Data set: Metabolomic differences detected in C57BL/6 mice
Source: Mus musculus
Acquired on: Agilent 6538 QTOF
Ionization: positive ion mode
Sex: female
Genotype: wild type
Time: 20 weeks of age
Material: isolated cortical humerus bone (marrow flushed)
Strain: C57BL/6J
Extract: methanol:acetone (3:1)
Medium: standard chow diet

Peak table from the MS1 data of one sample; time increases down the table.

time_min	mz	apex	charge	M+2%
1.08	172.130	8.0e3	-	-
1.08	573.157	6.3e3	-	-
1.08	808.562	6.2e3	-	-
1.08	106.062	3.3e3	-	-
1.10	474.366	4.4e3	-	-
1.10	435.178	3.7e3	-	-
1.10	209.036	2.8e3	-	-
1.12	849.411	7.2e3	1	-
1.12	709.134	4.5e3	-	-
1.12	723.496	3.9e3	-	-
1.12	314.237	3.7e3	-	-
1.12	702.527	3.5e3	-	-
1.12	646.609	2.5e3	-	-
1.14	681.413	7.1e3	1	-
1.14	730.557	5.0e3	-	-
1.14	589.213	2.9e3	-	-
1.17	340.227	5.1e3	-	-
1.17	588.208	4.4e3	-	-
1.17	287.059	4.3e3	-	-
1.21	766.521	5.9e3	1	-
1.21	278.225	4.5e3	-	-
1.21	117.109	3.8e3	-	-
1.21	502.299	3.3e3	-	-
1.21	479.203	2.6e3	-	-
1.23	628.589	6.4e3	-	-
1.23	540.442	5.9e3	-	-
1.23	598.476	5.7e3	1	-
1.23	668.583	5.3e3	-	-
1.23	632.624	4.7e3	-	-
1.23	728.415	4.3e3	-	-
1.23	671.608	3.9e3	-	-
1.23	563.176	3.2e3	-	-
1.23	647.609	2.5e3	-	-
1.23	761.474	2.4e3	-	-
1.23	109.081	1.8e3	-	-
1.23	743.387	1.8e3	-	-
1.26	521.506	5.2e3	-	-
1.26	622.605	4.3e3	-	-
1.26	672.618	4.2e3	-	-
1.26	548.533	3.2e3	-	-
1.26	456.272	3.0e3	-	-
1.26	629.601	2.8e3	-	-
1.28	650.639	6.9e3	1	-
1.28	584.469	6.0e3	1	-
1.28	447.290	2.6e3	-	-
1.28	329.150	1.8e3	-	-
1.28	448.284	1.8e3	-	-
1.30	626.490	8.1e3	-	-
1.30	639.395	3.6e3	-	-
1.30	260.117	2.2e3	-	-
1.30	177.107	1.9e3	-	-
1.33	642.503	7.8e3	1	-
1.33	259.108	7.7e3	-	-
1.33	621.538	7.1e3	-	-
1.33	216.140	6.6e3	-	-
1.33	641.463	5.5e3	-	-
1.33	135.118	4.5e3	-	-
1.33	702.518	3.7e3	-	-
1.33	614.474	3.4e3	-	-
1.33	629.496	3.2e3	-	-
1.33	882.574	3.2e3	-	-
1.33	548.313	3.1e3	-	-
1.33	492.310	2.9e3	-	-
1.33	343.210	2.8e3	-	-
1.33	447.283	2.6e3	-	-
1.33	180.100	2.5e3	-	-
1.33	458.250	2.4e3	-	-
1.35	139.104	4.6e3	-	-
1.35	110.056	3.8e3	-	-
1.35	810.541	3.7e3	-	-
1.35	263.200	3.4e3	-	-
1.35	735.321	2.8e3	-	-
1.35	700.547	2.1e3	-	-
1.35	536.334	1.5e3	-	-
1.37	328.230	7.0e3	-	-
1.37	463.244	4.2e3	-	-
1.37	378.173	3.5e3	-	-
1.37	787.411	2.5e3	-	-
1.39	678.475	6.6e3	-	-
1.39	686.534	6.5e3	1	-
1.39	683.421	6.2e3	-	-
1.39	341.113	6.2e3	-	-
1.39	297.086	5.6e3	-	-
1.39	721.514	4.6e3	-	-
1.39	276.146	3.9e3	-	-
1.39	839.554	2.9e3	-	-
1.39	797.652	2.6e3	-	-
1.39	260.122	2.3e3	-	-
1.39	472.149	1.8e3	-	-
1.42	142.082	6.7e3	-	-
1.42	647.432	6.4e3	-	-
1.42	265.076	3.7e3	-	-
1.42	192.020	2.5e3	-	-
1.44	489.305	5.0e3	-	-
1.44	816.473	4.1e3	-	-
1.44	805.381	4.1e3	-	-
1.44	305.148	3.0e3	-	-
1.44	228.155	2.9e3	-	-
1.44	355.226	2.6e3	-	-
1.44	348.163	2.4e3	-	-
1.44	206.075	2.3e3	-	-
1.44	657.372	1.7e3	-	-
1.46	769.461	6.1e3	1	-
1.46	838.542	4.7e3	-	-
1.46	297.188	3.5e3	-	-
1.46	702.527	2.5e3	-	-
1.46	229.101	2.0e3	-	-
1.46	831.437	2.0e3	-	-
1.46	719.348	2.0e3	-	-
1.46	536.334	1.5e3	-	-
1.46	148.979	1.5e3	-	-
1.48	750.525	7.5e3	1	-
1.48	385.137	6.9e3	-	-
1.48	111.088	3.1e3	-	-
1.48	399.214	2.4e3	-	-
1.48	107.070	2.3e3	-	-
1.48	440.060	2.1e3	-	-
1.48	417.244	1.6e3	-	-
1.51	722.495	6.4e3	1	-
1.51	242.136	5.2e3	-	-
1.51	709.134	3.8e3	-	-
1.51	450.282	2.2e3	-	-
1.51	204.118	2.2e3	-	-
1.53	481.200	4.2e3	-	-
1.53	240.176	4.1e3	-	-
1.53	864.491	3.9e3	-	-
1.53	425.009	3.5e3	-	-
1.53	343.107	3.3e3	-	-
1.53	523.231	2.6e3	-	-
1.53	357.025	2.6e3	-	-
1.53	765.539	2.4e3	-	-
1.53	682.412	2.2e3	-	-
1.55	849.406	7.4e3	1	-
1.55	716.543	4.0e3	-	-
1.55	981.487	3.1e3	-	-
1.55	220.090	2.4e3	-	-
1.55	917.396	2.3e3	-	-
1.55	690.522	1.8e3	-	-
1.55	701.403	1.6e3	-	-
1.57	859.490	6.7e3	1	-
1.57	913.501	3.4e3	-	-
1.57	392.192	2.9e3	-	-
1.57	257.097	2.7e3	-	-
1.57	411.093	2.6e3	-	-
1.57	365.166	2.4e3	-	-
1.57	264.115	1.5e3	-	-
1.60	414.266	7.7e3	-	-
1.60	241.996	1.5e3	-	-
1.62	532.323	7.9e3	1	-
1.62	845.635	5.7e3	-	-
1.62	726.436	2.5e3	-	-
1.62	808.572	2.4e3	-	-
1.62	746.548	1.9e3	-	-
1.62	272.178	1.6e3	-	-
1.62	784.554	1.6e3	-	-
1.64	795.552	2.7e3	-	-
1.64	525.221	2.7e3	-	-
1.64	416.207	2.0e3	-	-
1.64	377.970	1.6e3	-	-
1.67	771.478	7.7e3	1	-
1.67	792.562	7.6e3	1	58
1.67	766.521	5.0e3	1	-
1.67	309.985	3.8e3	-	-
1.67	777.440	3.1e3	-	-
1.67	839.574	2.4e3	-	-
1.67	233.072	2.3e3	-	-
1.67	735.481	1.4e3	-	-
1.67	338.126	1.4e3	-	-
1.69	781.654	5.3e3	-	-
1.69	301.122	4.3e3	-	-
1.69	813.485	3.9e3	1	-
1.69	961.422	3.0e3	-	-
1.69	821.599	2.4e3	-	-
1.69	743.444	1.7e3	-	-
1.69	809.571	1.5e3	-	-
1.71	725.433	6.7e3	-	-
1.71	507.277	1.8e3	-	-
1.71	734.548	1.6e3	-	-
1.73	458.287	4.9e3	-	-
1.73	109.081	2.2e3	-	-
1.73	745.427	1.6e3	-	-
1.76	903.519	4.9e3	1	-
1.76	242.131	2.3e3	-	-
1.76	838.573	2.1e3	-	-
1.76	800.542	1.9e3	-	-
1.76	601.312	1.8e3	-	-
1.76	641.146	1.5e3	-	-
1.76	171.118	1.4e3	-	-
1.76	611.280	1.2e3	-	-
1.78	132.984	4.3e3	-	-
1.78	113.105	1.8e3	-	-
1.78	463.252	1.6e3	-	-
1.78	359.223	1.4e3	-	-
1.80	510.250	4.1e3	1	-
1.80	810.551	3.5e3	1	-
1.80	295.087	2.6e3	-	-
1.80	402.264	2.6e3	-	-
1.80	461.270	2.2e3	-	-
1.80	153.107	1.8e3	-	-
1.80	459.293	1.4e3	-	-
